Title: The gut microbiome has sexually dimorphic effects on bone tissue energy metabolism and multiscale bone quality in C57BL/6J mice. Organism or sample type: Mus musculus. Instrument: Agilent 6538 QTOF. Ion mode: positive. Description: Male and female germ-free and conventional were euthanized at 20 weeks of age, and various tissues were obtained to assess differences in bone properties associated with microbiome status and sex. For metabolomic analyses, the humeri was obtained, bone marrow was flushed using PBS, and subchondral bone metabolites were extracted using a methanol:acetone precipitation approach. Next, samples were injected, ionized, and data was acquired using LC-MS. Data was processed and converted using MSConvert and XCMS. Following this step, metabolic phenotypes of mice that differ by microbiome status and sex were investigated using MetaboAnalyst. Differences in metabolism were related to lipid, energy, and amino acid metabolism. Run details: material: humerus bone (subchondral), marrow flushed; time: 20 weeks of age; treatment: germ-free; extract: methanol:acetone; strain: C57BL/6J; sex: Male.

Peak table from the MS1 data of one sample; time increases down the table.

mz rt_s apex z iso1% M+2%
105.068 1309 1.0e3 - - -
438.187 1312 1.1e3 - - -
111.943 1314 1.8e3 - - -
262.129 1314 9.7e2 - - -
110.056 1314 9.2e2 - - -
173.076 1315 1.2e3 - - -
200.945 1316 2.7e3 - - -
334.879 1316 1.8e3 - - -
161.101 1316 1.1e3 - - -
550.620 1316 7.4e2 - - -
617.824 1319 1.0e3 - - -
708.717 1320 1.6e3 - - -
845.733 1320 9.4e2 - - -
165.922 1322 3.1e3 - - -
590.809 1322 2.5e3 - - -
223.878 1322 2.2e3 - - -
648.760 1322 2.0e3 - - -
563.787 1322 2.0e3 - - -
249.904 1322 1.5e3 - - -
733.737 1322 1.5e3 - - -
650.763 1322 1.5e3 - - -
419.855 1322 1.4e3 - - -
256.255 1322 1.3e3 - - -
538.769 1322 1.2e3 - - -
702.804 1322 1.0e3 - - -
335.872 1323 5.0e3 - - -
505.829 1323 4.0e3 - - -
447.872 1323 2.8e3 - - -
478.807 1323 2.1e3 - - -
565.779 1323 1.8e3 - - -
507.825 1323 1.5e3 - - -
706.718 1323 1.4e3 - - -
592.806 1323 1.3e3 - - -
623.742 1323 1.2e3 - - -
820.712 1323 1.1e3 - - -
277.917 1324 5.4e3 - - -
250.900 1324 4.9e3 - - -
362.890 1324 4.3e3 - - -
393.833 1324 2.4e3 - - -
422.846 1324 1.7e3 - - -
